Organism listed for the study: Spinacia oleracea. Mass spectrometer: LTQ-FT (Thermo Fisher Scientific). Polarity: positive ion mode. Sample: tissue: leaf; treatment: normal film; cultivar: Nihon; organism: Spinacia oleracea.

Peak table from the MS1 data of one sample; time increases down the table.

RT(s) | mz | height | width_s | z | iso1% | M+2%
458 | 614.254 | 1.7e4 | 7 | - | - | -
458 | 691.024 | 1.5e4 | 19 | - | - | -
458 | 552.825 | 1.4e4 | 10 | - | - | -
458 | 425.256 | 1.3e4 | 25 | - | - | -
458 | 460.689 | 9.2e3 | 12 | - | - | -
458 | 502.568 | 9.0e3 | 12 | - | - | -
458 | 394.878 | 8.9e3 | 10 | - | - | -
461 | 556.138 | 2.2e4 | 15 | - | - | -
461 | 350.117 | 1.4e4 | 13 | 1 | 26 | -
461 | 590.168 | 7.8e3 | 11 | - | - | -
463 | 649.200 | 2.9e4 | 15 | 2 | 55 | -
463 | 332.134 | 2.7e4 | 6 | - | - | -
463 | 153.542 | 2.3e4 | 8 | - | - | -
463 | 419.110 | 2.2e4 | 8 | - | - | -
463 | 614.278 | 2.0e4 | 10 | - | - | -
463 | 308.085 | 1.7e4 | 8 | - | - | -
463 | 789.774 | 1.4e4 | 48 | - | - | -
463 | 1382.067 | 1.3e4 | 32 | - | - | -
463 | 1105.668 | 1.3e4 | 30 | - | - | -
463 | 921.396 | 1.3e4 | 30 | - | - | -
463 | 955.276 | 1.1e4 | 10 | 1 | 50 | -
463 | 394.885 | 9.9e3 | 14 | - | - | -
463 | 306.580 | 9.6e3 | 8 | - | - | -
463 | 479.139 | 9.5e3 | 5 | - | - | -
463 | 368.569 | 8.7e3 | 15 | - | - | -
463 | 559.169 | 8.2e3 | 8 | - | - | -
464 | 552.841 | 1.7e4 | 13 | - | - | -
464 | 249.206 | 9.4e3 | 17 | - | - | -
464 | 368.565 | 8.3e3 | 8 | - | - | -
464 | 307.078 | 8.2e3 | 10 | - | - | -
464 | 812.420 | 7.9e3 | 25 | - | - | -
464 | 395.100 | 7.7e3 | 13 | - | - | -
464 | 651.115 | 7.6e3 | 12 | - | - | -
466 | 1139.655 | 1.9e4 | 129 | - | - | -
466 | 263.017 | 1.0e4 | 25 | - | - | -
466 | 425.275 | 9.3e3 | 10 | - | - | -
466 | 810.889 | 8.8e3 | 176 | - | - | -
470 | 650.208 | 9.0e3 | 29 | - | - | -
477 | 249.206 | 8.9e3 | 25 | 1 | 23 | -
488 | 691.043 | 1.2e4 | 16 | - | - | -
490 | 691.066 | 1.3e4 | 12 | - | - | -
490 | 460.714 | 7.7e3 | 16 | - | - | -
496 | 249.206 | 7.6e3 | 33 | - | - | -
500 | 614.272 | 1.1e4 | 14 | - | - | -
500 | 552.845 | 8.8e3 | 23 | - | - | -
507 | 540.613 | 2.5e4 | 46 | 3 | 78 | -
507 | 502.598 | 8.7e3 | 47 | - | - | -
509 | 811.919 | 2.1e4 | 158 | - | - | -
511 | 350.117 | 1.3e4 | 31 | - | - | -
511 | 691.027 | 1.2e4 | 12 | - | - | -
511 | 789.741 | 9.4e3 | 16 | - | - | -
511 | 394.877 | 7.6e3 | 12 | - | - | -
513 | 236.184 | 9.7e3 | 66 | - | - | -
515 | 691.046 | 1.2e4 | 10 | - | - | -
515 | 789.764 | 9.7e3 | 10 | - | - | -
519 | 552.850 | 1.0e4 | 37 | - | - | -
521 | 614.277 | 1.2e4 | 37 | - | - | -
521 | 394.898 | 7.7e3 | 31 | - | - | -
523 | 249.206 | 8.1e3 | 27 | - | - | -
525 | 552.834 | 8.8e3 | 14 | - | - | -
531 | 812.421 | 7.9e3 | 39 | - | - | -
544 | 308.091 | 3.0e4 | 6 | - | - | -
544 | 691.029 | 1.5e4 | 14 | - | - | -
544 | 251.070 | 1.2e4 | 8 | - | - | -
544 | 789.740 | 1.0e4 | 18 | - | - | -
544 | 425.252 | 7.8e3 | 20 | - | - | -
546 | 614.286 | 8.0e3 | 12 | - | - | -
547 | 308.091 | 1.0e4 | 14 | - | - | -
549 | 540.947 | 1.3e4 | 36 | - | - | -
549 | 307.585 | 9.6e3 | 17 | - | - | -
551 | 691.020 | 1.0e4 | 17 | - | - | -
555 | 350.117 | 1.6e4 | 34 | - | - | -
557 | 789.760 | 8.6e3 | 12 | - | - | -
561 | 691.042 | 1.1e4 | 12 | - | - | -
561 | 614.259 | 1.0e4 | 16 | - | - | -
561 | 552.834 | 9.0e3 | 14 | - | - | -
563 | 810.387 | 9.1e3 | 164 | - | - | -
563 | 551.353 | 9.0e3 | 47 | 2 | 68 | -
569 | 614.278 | 1.0e4 | 8 | - | - | -
571 | 350.117 | 1.6e4 | 85 | - | - | -
571 | 691.075 | 9.9e3 | 20 | - | - | -
571 | 552.858 | 8.2e3 | 12 | - | - | -
573 | 691.065 | 9.3e3 | 20 | - | - | -
575 | 249.206 | 7.6e3 | 23 | - | - | -
577 | 236.184 | 9.4e3 | 72 | - | - | -
579 | 230.990 | 8.6e3 | 16 | - | - | -
579 | 308.001 | 7.9e3 | 21 | - | - | -
581 | 789.775 | 1.1e4 | 22 | - | - | -
583 | 614.270 | 1.4e4 | 18 | - | - | -
583 | 230.990 | 1.4e4 | 12 | - | - | -
583 | 552.844 | 1.1e4 | 18 | - | - | -
583 | 394.893 | 9.2e3 | 24 | - | - | -
585 | 691.036 | 1.2e4 | 10 | - | - | -
585 | 552.833 | 9.5e3 | 14 | - | - | -
588 | 552.815 | 1.2e4 | 15 | - | - | -
588 | 198.076 | 1.1e4 | 17 | - | - | -
588 | 307.585 | 7.9e3 | 13 | - | - | -
590 | 390.103 | 2.7e4 | 19 | 1 | 20 | -
590 | 198.076 | 1.5e4 | 10 | - | - | -
590 | 691.019 | 1.3e4 | 15 | - | - | -
